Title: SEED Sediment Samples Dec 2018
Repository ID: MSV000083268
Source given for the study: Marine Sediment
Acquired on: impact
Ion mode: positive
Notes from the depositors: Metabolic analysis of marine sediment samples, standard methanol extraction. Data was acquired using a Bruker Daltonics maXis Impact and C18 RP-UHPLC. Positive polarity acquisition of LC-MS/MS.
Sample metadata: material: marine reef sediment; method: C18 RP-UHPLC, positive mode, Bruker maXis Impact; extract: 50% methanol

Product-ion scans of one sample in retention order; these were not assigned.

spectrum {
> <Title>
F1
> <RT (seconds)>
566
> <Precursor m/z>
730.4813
m/z|RelativeIntensity
200.950|1
226.952|1
307.262|1
566.376|1
566.870|1
581.358|17
581.861|12
582.359|5
582.859|1
730.481|100
}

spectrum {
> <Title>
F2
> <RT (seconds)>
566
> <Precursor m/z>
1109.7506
m/z|RelativeIntensity
200.952|1
226.952|3
227.201|2
1065.736|1
1109.750|100
}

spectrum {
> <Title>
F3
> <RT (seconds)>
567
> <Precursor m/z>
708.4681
m/z|RelativeIntensity
200.951|2
226.951|1
307.261|1
321.236|1
336.925|1
559.344|21
559.845|13
560.346|5
560.846|2
708.468|100
}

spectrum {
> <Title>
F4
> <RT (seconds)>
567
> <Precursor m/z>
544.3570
m/z|RelativeIntensity
227.200|1
544.356|100
}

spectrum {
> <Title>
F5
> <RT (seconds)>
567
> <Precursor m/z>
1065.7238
m/z|RelativeIntensity
227.200|1
1065.724|100
}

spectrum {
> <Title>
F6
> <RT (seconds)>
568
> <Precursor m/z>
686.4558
m/z|RelativeIntensity
216.922|1
226.951|1
307.261|1
321.240|1
537.330|23
537.833|12
538.335|5
538.828|1
544.353|1
686.455|100
}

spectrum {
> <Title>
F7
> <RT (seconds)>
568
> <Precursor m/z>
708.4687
m/z|RelativeIntensity
200.951|5
226.952|1
409.289|2
497.344|2
541.369|2
544.365|2
559.345|7
559.848|3
560.351|2
708.469|100
}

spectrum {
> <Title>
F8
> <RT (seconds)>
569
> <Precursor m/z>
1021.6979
m/z|RelativeIntensity
1021.698|100
}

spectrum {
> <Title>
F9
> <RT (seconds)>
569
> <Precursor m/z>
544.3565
m/z|RelativeIntensity
90.977|1
158.961|2
184.887|1
200.951|6
216.922|2
226.953|1
227.876|1
252.874|2
541.536|1
544.355|100
}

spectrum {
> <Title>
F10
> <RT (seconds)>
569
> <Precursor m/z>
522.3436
m/z|RelativeIntensity
184.888|1
227.199|1
252.875|1
522.343|100
}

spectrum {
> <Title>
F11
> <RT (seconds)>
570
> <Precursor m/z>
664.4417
m/z|RelativeIntensity
158.963|2
200.950|7
226.950|6
311.299|2
321.243|2
497.340|2
515.318|14
515.819|9
516.314|4
664.441|100
}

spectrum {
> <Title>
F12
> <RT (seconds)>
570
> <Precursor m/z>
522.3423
m/z|RelativeIntensity
158.962|1
184.887|3
200.959|1
216.922|1
227.197|1
252.875|3
320.857|1
522.342|100
}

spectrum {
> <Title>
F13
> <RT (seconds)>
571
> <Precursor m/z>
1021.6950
m/z|RelativeIntensity
227.198|1
1021.695|100
}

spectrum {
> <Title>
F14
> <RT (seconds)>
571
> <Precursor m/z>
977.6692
m/z|RelativeIntensity
977.670|100
}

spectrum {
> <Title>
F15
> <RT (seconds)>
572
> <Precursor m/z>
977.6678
m/z|RelativeIntensity
977.668|100
}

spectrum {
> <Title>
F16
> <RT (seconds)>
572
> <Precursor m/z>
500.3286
m/z|RelativeIntensity
90.976|27
158.962|43
184.889|19
226.876|3
226.950|35
252.874|7
320.859|4
500.328|100
}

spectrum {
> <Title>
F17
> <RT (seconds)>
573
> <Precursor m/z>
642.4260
m/z|RelativeIntensity
158.965|5
200.951|12
226.945|5
453.318|6
497.345|5
541.369|5
585.397|3
639.415|4
640.439|74
642.427|100
}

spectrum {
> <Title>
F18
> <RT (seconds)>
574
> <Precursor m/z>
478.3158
m/z|RelativeIntensity
90.975|13
140.068|7
158.961|12
216.918|14
475.326|9
478.316|100
}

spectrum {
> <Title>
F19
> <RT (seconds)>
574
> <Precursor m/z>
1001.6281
m/z|RelativeIntensity
933.643|100
934.646|52
935.648|14
936.650|3
997.708|5
998.715|5
999.717|2
1001.641|2
}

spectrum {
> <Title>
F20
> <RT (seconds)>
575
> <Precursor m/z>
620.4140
m/z|RelativeIntensity
226.948|16
331.951|14
393.969|11
413.981|10
455.989|15
475.991|24
477.987|24
540.003|100
558.007|24
620.411|53
}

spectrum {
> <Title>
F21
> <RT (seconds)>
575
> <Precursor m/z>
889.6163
m/z|RelativeIntensity
889.617|100
890.016|1
}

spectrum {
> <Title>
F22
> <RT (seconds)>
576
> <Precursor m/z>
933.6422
m/z|RelativeIntensity
158.963|1
200.950|1
226.950|1
227.201|1
889.617|1
890.616|1
933.642|100
}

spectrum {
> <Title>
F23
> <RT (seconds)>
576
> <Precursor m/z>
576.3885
m/z|RelativeIntensity
158.959|4
200.950|3
226.951|4
453.317|3
497.343|4
498.347|4
541.367|7
573.493|7
574.496|4
576.387|100
}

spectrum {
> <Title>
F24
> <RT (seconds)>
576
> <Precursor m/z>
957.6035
m/z|RelativeIntensity
889.616|100
890.618|49
891.622|14
892.622|3
953.684|12
954.687|14
955.690|5
}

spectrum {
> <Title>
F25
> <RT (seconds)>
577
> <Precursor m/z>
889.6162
m/z|RelativeIntensity
889.616|100
}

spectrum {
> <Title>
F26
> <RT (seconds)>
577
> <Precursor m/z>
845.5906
m/z|RelativeIntensity
845.590|100
}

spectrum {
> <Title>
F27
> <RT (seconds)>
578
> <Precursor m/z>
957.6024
m/z|RelativeIntensity
158.963|15
226.951|28
845.598|22
889.616|100
890.616|53
891.628|16
953.684|49
954.689|64
955.698|20
957.616|32
}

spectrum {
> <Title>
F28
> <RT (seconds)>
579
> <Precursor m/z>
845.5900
m/z|RelativeIntensity
845.591|100
845.980|1
846.080|1
}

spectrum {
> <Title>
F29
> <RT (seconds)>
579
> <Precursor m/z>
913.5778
m/z|RelativeIntensity
226.949|3
845.589|100
846.592|49
847.594|12
848.596|2
909.658|4
910.660|5
913.587|6
}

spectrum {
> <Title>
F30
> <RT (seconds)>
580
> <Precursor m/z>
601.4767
m/z|RelativeIntensity
90.976|17
158.962|22
190.922|14
200.951|100
201.952|6
216.921|7
226.949|27
321.235|10
326.897|7
394.876|6
}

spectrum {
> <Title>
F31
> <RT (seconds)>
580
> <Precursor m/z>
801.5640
m/z|RelativeIntensity
801.564|100
801.942|1
}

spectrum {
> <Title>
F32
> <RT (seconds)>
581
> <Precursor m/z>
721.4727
m/z|RelativeIntensity
174.950|14
200.950|24
226.951|21
242.938|10
320.859|13
378.911|9
718.776|9
719.112|15
719.453|11
721.471|100
}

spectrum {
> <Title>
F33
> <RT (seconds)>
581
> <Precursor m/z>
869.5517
m/z|RelativeIntensity
226.949|4
801.564|100
802.566|48
803.570|14
866.631|2
869.564|3
}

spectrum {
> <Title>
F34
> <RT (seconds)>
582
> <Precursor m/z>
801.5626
m/z|RelativeIntensity
801.563|100
}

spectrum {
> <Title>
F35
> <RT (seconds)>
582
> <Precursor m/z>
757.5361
m/z|RelativeIntensity
226.950|1
757.536|100
}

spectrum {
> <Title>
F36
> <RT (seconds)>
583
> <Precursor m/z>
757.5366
m/z|RelativeIntensity
757.537|100
757.905|1
758.001|1
}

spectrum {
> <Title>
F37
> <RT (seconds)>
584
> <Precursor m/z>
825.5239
m/z|RelativeIntensity
216.921|4
226.950|10
352.892|3
757.535|100
758.540|45
759.543|9
760.554|2
821.598|4
822.604|4
825.534|8
}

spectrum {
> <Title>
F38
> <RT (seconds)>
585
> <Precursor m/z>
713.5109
m/z|RelativeIntensity
713.511|100
}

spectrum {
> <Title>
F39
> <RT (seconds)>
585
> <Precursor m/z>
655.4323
m/z|RelativeIntensity
90.975|5
158.964|7
200.951|16
216.920|13
226.949|21
252.872|4
368.891|4
587.544|11
653.415|4
655.431|100
}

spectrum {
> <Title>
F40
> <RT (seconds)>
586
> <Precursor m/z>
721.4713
m/z|RelativeIntensity
174.951|17
200.950|18
216.920|13
226.950|16
310.923|15
378.909|12
587.541|14
718.526|22
719.117|13
721.471|100
}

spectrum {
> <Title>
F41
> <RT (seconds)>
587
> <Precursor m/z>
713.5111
m/z|RelativeIntensity
713.511|100
}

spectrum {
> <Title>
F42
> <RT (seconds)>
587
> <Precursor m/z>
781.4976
m/z|RelativeIntensity
158.962|14
174.952|6
200.951|21
216.921|11
226.949|24
310.930|8
378.916|10
713.508|100
714.514|49
715.515|12
}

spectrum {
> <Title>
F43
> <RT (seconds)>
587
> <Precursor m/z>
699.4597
m/z|RelativeIntensity
90.976|11
158.962|20
200.950|12
216.921|5
226.949|100
294.860|4
294.936|8
362.923|9
440.191|4
699.461|86
}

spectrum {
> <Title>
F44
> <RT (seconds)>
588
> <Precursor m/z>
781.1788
m/z|RelativeIntensity
174.951|2
200.950|8
216.922|2
226.950|6
310.921|4
320.861|2
378.908|2
446.896|2
779.501|3
781.180|100
}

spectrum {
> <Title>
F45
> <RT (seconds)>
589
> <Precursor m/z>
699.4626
m/z|RelativeIntensity
90.975|16
158.962|40
190.921|7
200.951|22
226.949|100
227.955|9
294.940|8
362.925|14
430.906|5
699.457|45
}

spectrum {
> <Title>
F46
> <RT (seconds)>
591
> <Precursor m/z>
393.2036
m/z|RelativeIntensity
90.976|11
128.949|3
158.964|6
184.886|5
393.206|100
}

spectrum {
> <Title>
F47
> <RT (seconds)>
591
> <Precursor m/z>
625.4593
m/z|RelativeIntensity
158.962|1
216.919|1
226.949|1
475.985|1
477.985|1
539.998|1
558.008|1
622.023|11
623.026|3
625.459|100
}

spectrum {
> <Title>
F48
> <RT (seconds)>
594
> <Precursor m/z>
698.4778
m/z|RelativeIntensity
90.975|5
158.962|27
200.949|14
226.877|4
226.948|77
227.955|3
362.923|7
694.951|4
695.447|5
698.480|100
}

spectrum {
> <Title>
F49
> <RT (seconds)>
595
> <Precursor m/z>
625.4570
m/z|RelativeIntensity
158.961|11
200.951|4
216.922|11
226.948|13
477.986|6
540.000|13
541.002|4
622.022|100
623.024|29
625.459|25
}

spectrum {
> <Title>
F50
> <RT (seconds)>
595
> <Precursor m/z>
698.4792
m/z|RelativeIntensity
90.976|13
158.961|31
200.951|16
226.949|81
294.865|5
294.935|6
336.920|7
362.924|10
430.909|6
698.477|100
}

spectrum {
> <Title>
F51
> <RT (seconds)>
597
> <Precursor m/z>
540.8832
m/z|RelativeIntensity
90.976|6
200.950|100
208.888|4
226.949|7
256.261|41
283.259|14
284.293|16
311.293|37
312.296|9
336.925|5
}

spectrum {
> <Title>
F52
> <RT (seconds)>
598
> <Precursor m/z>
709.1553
m/z|RelativeIntensity
158.963|14
200.949|78
216.920|8
226.949|31
243.938|8
300.898|9
336.924|22
705.786|8
707.445|47
709.157|100
}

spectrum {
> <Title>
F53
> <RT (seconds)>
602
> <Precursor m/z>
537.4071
m/z|RelativeIntensity
64.977|8
158.961|13
200.949|100
256.263|33
282.275|13
283.263|27
284.290|22
311.290|41
336.921|8
537.406|17
}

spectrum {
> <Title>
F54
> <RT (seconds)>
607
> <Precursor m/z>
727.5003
m/z|RelativeIntensity
158.962|24
200.950|17
216.919|13
226.947|53
252.875|11
320.860|13
685.427|17
686.436|10
704.427|10
727.500|100
}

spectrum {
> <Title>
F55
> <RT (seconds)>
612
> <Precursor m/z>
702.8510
m/z|RelativeIntensity
90.975|8
158.961|29
200.948|21
216.917|5
226.948|100
227.951|5
294.937|7
362.918|10
430.914|4
699.455|4
}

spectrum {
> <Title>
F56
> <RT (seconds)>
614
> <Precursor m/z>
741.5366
m/z|RelativeIntensity
158.962|14
200.948|100
216.919|34
226.949|41
336.923|42
404.906|10
472.893|10
738.485|7
739.485|8
741.540|33
}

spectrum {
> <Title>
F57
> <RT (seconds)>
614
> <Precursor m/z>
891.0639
m/z|RelativeIntensity
158.964|18
200.950|21
216.920|36
218.919|16
226.949|92
352.894|19
362.921|14
378.914|11
420.883|14
891.067|100
}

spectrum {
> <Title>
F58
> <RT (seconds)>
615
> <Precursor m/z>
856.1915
m/z|RelativeIntensity
158.963|42
200.949|51
216.922|40
226.948|100
310.925|35
378.911|51
446.895|52
514.881|29
853.552|25
856.194|100
}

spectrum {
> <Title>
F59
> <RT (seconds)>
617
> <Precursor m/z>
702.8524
m/z|RelativeIntensity
90.976|9
158.961|25
200.948|10
216.919|7
226.948|100
227.954|4
294.936|7
362.920|17
430.912|5
699.474|5
}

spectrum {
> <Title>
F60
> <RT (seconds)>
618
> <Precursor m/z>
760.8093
m/z|RelativeIntensity
90.975|11
158.962|27
216.919|50
218.915|10
226.948|100
352.893|18
354.891|11
420.878|17
757.523|19
758.021|11
}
